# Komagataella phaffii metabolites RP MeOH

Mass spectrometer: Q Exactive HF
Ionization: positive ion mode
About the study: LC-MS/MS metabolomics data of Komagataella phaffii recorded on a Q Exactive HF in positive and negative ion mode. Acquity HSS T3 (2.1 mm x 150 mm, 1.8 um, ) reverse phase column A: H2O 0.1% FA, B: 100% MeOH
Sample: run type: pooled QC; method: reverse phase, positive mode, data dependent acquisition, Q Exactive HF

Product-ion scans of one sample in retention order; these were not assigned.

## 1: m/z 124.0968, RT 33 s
**VERY STRONG (70-100%)** 89.0597 96.0443
**STRONG (30-70%)** 68.0496 83.0603 96.0804 106.0651 107.0702

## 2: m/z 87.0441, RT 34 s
**VERY STRONG (70-100%)** 87.0441
**WEAK (0-10%)** 59.0880 60.0829

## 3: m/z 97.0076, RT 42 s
**VERY STRONG (70-100%)** 97.0076
**MEDIUM (10-30%)** 55.0181 69.0447 69.0699 78.9969 79.0543
**WEAK (0-10%)** 55.0544 60.9866 69.0335 70.0287

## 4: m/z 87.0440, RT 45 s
**VERY STRONG (70-100%)** 87.0440
**WEAK (0-10%)** 69.0700

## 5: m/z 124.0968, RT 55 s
**VERY STRONG (70-100%)** 89.0597 96.0443
**STRONG (30-70%)** 96.0807
**MEDIUM (10-30%)** 52.0309 74.0405

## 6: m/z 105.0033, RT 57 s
**VERY STRONG (70-100%)** 105.0033
**STRONG (30-70%)** 86.9927
**MEDIUM (10-30%)** 68.9822
**WEAK (0-10%)** 95.0491

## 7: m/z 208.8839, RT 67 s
**VERY STRONG (70-100%)** 124.9227
**STRONG (30-70%)** 122.9245

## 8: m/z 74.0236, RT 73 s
**VERY STRONG (70-100%)** 74.0237
**STRONG (30-70%)** 56.0497
**WEAK (0-10%)** 57.0337 57.0700 70.8718

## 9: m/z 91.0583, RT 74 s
**VERY STRONG (70-100%)** 91.0582
**MEDIUM (10-30%)** 73.0841

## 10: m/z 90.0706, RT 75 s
**VERY STRONG (70-100%)** 72.0808
**MEDIUM (10-30%)** 72.0444 90.0735
**WEAK (0-10%)** 65.0292

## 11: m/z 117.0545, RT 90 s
**VERY STRONG (70-100%)** 71.0685
**MEDIUM (10-30%)** 70.0652

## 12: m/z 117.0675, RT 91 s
**VERY STRONG (70-100%)** 71.0685
**MEDIUM (10-30%)** 70.0652

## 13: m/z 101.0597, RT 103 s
**VERY STRONG (70-100%)** 55.0545 101.0613
**STRONG (30-70%)** 59.0493 83.0491
**WEAK (0-10%)** 53.0389 71.0492 72.0630 73.0283 84.0444 90.0296

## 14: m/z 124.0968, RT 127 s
**VERY STRONG (70-100%)** 89.0597 96.0443
**STRONG (30-70%)** 83.0604 96.0805 106.0652 107.0701
**MEDIUM (10-30%)** 80.0496

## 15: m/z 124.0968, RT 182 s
**VERY STRONG (70-100%)** 96.0443
**STRONG (30-70%)** 89.0595 96.0805 106.0650 109.0518
**MEDIUM (10-30%)** 50.9170 83.0602

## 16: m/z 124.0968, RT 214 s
**VERY STRONG (70-100%)** 89.0597 96.0443
**STRONG (30-70%)** 106.0652 107.0700
**MEDIUM (10-30%)** 81.0526 81.0697 112.0397

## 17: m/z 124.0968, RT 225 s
**VERY STRONG (70-100%)** 89.0597 96.0444
**STRONG (30-70%)** 68.0496 80.0494 83.0603 96.0808 106.0651 113.0040

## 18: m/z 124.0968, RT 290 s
**VERY STRONG (70-100%)** 89.0597 96.0443
**STRONG (30-70%)** 68.0807 79.0541 96.0807 106.0653
**MEDIUM (10-30%)** 79.0775 96.8931

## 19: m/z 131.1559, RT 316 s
**VERY STRONG (70-100%)** 89.1154
**STRONG (30-70%)** 88.1121
**WEAK (0-10%)** 69.0700 87.0998

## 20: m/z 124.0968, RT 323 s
**VERY STRONG (70-100%)** 96.0443
**STRONG (30-70%)** 89.0597 96.0808 112.0391
**MEDIUM (10-30%)** 61.0653 94.9070

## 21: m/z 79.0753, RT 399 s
**VERY STRONG (70-100%)** 63.9979
**STRONG (30-70%)** 61.0108
**WEAK (0-10%)** 55.2874 56.5715 62.0186 71.4298 72.3746

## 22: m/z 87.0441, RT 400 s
**VERY STRONG (70-100%)** 87.0441
**WEAK (0-10%)** 69.0700

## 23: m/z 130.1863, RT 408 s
**VERY STRONG (70-100%)** 57.0701 74.0964
**MEDIUM (10-30%)** 88.1121
**WEAK (0-10%)** 84.0444

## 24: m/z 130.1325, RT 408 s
**VERY STRONG (70-100%)** 57.0701 74.0964
**MEDIUM (10-30%)** 88.1121
**WEAK (0-10%)** 84.0445 130.1348

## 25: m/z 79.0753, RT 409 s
**VERY STRONG (70-100%)** 63.9979
**MEDIUM (10-30%)** 61.0109
**WEAK (0-10%)** 56.8477 59.8503 62.0186 67.6903 68.7294 71.8375 77.3134

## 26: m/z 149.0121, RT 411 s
**VERY STRONG (70-100%)** 84.9596 121.0284
**STRONG (30-70%)** 88.0579 93.0699 97.0073 102.0735 111.0233 121.0395 131.0491
**MEDIUM (10-30%)** 102.9703

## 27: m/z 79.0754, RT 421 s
**VERY STRONG (70-100%)** 63.9979
**STRONG (30-70%)** 61.0108
**WEAK (0-10%)** 51.2266 53.1085 53.4517 60.1659 62.0185 62.1409 68.6568 70.0363

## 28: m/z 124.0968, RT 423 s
**VERY STRONG (70-100%)** 96.0445
**STRONG (30-70%)** 106.0650
**MEDIUM (10-30%)** 82.8969 96.0808

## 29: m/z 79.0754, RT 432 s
**VERY STRONG (70-100%)** 63.9979
**STRONG (30-70%)** 61.0108
**WEAK (0-10%)** 61.0093 62.0186 64.3414 69.7794 76.3127

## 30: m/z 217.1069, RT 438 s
**VERY STRONG (70-100%)** 217.1055
**STRONG (30-70%)** 155.0702 173.0809
**MEDIUM (10-30%)** 83.0491 111.0441 129.0545
**WEAK (0-10%)** 55.0544 89.0598 101.0597 199.0963

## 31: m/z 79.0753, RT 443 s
**VERY STRONG (70-100%)** 63.9979
**STRONG (30-70%)** 61.0108
**WEAK (0-10%)** 51.1907 63.9549 64.2381 68.4464

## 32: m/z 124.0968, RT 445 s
**VERY STRONG (70-100%)** 83.0603 96.0445
**STRONG (30-70%)** 80.0495 81.0529 82.0732 96.0807 106.0650
**MEDIUM (10-30%)** 60.0031 61.9969 62.0459

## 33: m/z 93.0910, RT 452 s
**VERY STRONG (70-100%)** 91.0542
**MEDIUM (10-30%)** 53.0388 77.0385
**WEAK (0-10%)** 65.0387

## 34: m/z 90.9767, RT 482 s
**VERY STRONG (70-100%)** 65.0387
**STRONG (30-70%)** 75.0865
**MEDIUM (10-30%)** 59.0687 61.9309

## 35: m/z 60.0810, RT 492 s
**VERY STRONG (70-100%)** 53.0024
**STRONG (30-70%)** 54.4741 54.7991

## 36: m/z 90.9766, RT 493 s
**VERY STRONG (70-100%)** 65.0387
**STRONG (30-70%)** 59.0495 62.9819 75.0865 90.9766

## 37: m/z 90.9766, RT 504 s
**VERY STRONG (70-100%)** 62.9819
**STRONG (30-70%)** 59.0687 65.0387 90.9768

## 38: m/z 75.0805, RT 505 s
**VERY STRONG (70-100%)** 53.0025
**STRONG (30-70%)** 59.0732
**MEDIUM (10-30%)** 50.1541 53.9976 58.0290 58.0654 58.2879 59.0910 59.6189 63.0146

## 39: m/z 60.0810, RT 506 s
**VERY STRONG (70-100%)** 53.0024
**STRONG (30-70%)** 52.8450 54.2082

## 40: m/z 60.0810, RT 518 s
**VERY STRONG (70-100%)** 51.0102

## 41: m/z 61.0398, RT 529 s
**VERY STRONG (70-100%)** 61.0843
**MEDIUM (10-30%)** 61.0399

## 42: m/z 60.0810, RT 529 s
**VERY STRONG (70-100%)** 53.0024 54.1618
**STRONG (30-70%)** 52.8664 57.1238

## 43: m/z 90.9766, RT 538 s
**VERY STRONG (70-100%)** 75.0863
**STRONG (30-70%)** 59.0687 62.9819 65.0387 80.9830

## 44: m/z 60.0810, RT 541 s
**VERY STRONG (70-100%)** 51.7516 53.0025
**STRONG (30-70%)** 51.2931

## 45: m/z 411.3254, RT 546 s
**VERY STRONG (70-100%)** 69.0700 411.3287
**STRONG (30-70%)** 81.0699 83.0856 393.3150
**MEDIUM (10-30%)** 57.0701 95.0856 125.1326 145.1012 199.1483

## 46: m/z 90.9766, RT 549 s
**VERY STRONG (70-100%)** 65.0387
**STRONG (30-70%)** 61.0754 73.0840

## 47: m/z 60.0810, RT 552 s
**VERY STRONG (70-100%)** 53.0024 53.8186
**STRONG (30-70%)** 54.2248

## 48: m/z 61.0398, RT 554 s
**VERY STRONG (70-100%)** 61.0843
**MEDIUM (10-30%)** 61.0398

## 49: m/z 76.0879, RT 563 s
**VERY STRONG (70-100%)** 58.0654 59.0731

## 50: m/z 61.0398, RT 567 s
**VERY STRONG (70-100%)** 61.0843
**MEDIUM (10-30%)** 61.0399

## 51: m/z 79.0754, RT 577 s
**VERY STRONG (70-100%)** 63.9979
**MEDIUM (10-30%)** 61.0109 76.3202
**WEAK (0-10%)** 56.2472 56.9389 67.4566 76.3227

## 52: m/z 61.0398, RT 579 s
**VERY STRONG (70-100%)** 61.0399
**STRONG (30-70%)** 61.0843
**MEDIUM (10-30%)** 61.0650

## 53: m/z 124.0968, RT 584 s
**VERY STRONG (70-100%)** 81.0530 83.0603 95.0605 96.0443 96.0808 96.0891
**STRONG (30-70%)** 80.0494 87.0371 111.1235

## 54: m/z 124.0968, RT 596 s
**VERY STRONG (70-100%)** 96.0443
**STRONG (30-70%)** 80.0493 83.0604 96.0807 106.0651

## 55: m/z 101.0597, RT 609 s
**VERY STRONG (70-100%)** 55.0545 101.0613
**STRONG (30-70%)** 59.0494
**MEDIUM (10-30%)** 83.0492
**WEAK (0-10%)** 72.0310 90.0815

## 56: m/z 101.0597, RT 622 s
**VERY STRONG (70-100%)** 55.0545 101.0613
**STRONG (30-70%)** 59.0493 83.0491
**WEAK (0-10%)** 72.0631 85.0275

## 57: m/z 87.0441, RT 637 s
**VERY STRONG (70-100%)** 87.0441
**WEAK (0-10%)** 62.0662

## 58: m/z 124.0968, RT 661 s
**VERY STRONG (70-100%)** 89.0597 96.0442
**STRONG (30-70%)** 78.9636 82.0728 90.0144 92.0745 96.0810 97.0397 103.1275 106.0648

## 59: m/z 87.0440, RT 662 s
**VERY STRONG (70-100%)** 87.0441
**STRONG (30-70%)** 87.0545 87.0635
**WEAK (0-10%)** 86.3642

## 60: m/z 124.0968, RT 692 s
**VERY STRONG (70-100%)** 89.0596 96.0444
**STRONG (30-70%)** 80.0494 83.0604 93.8630 96.0806 106.0649 107.0701 109.0523
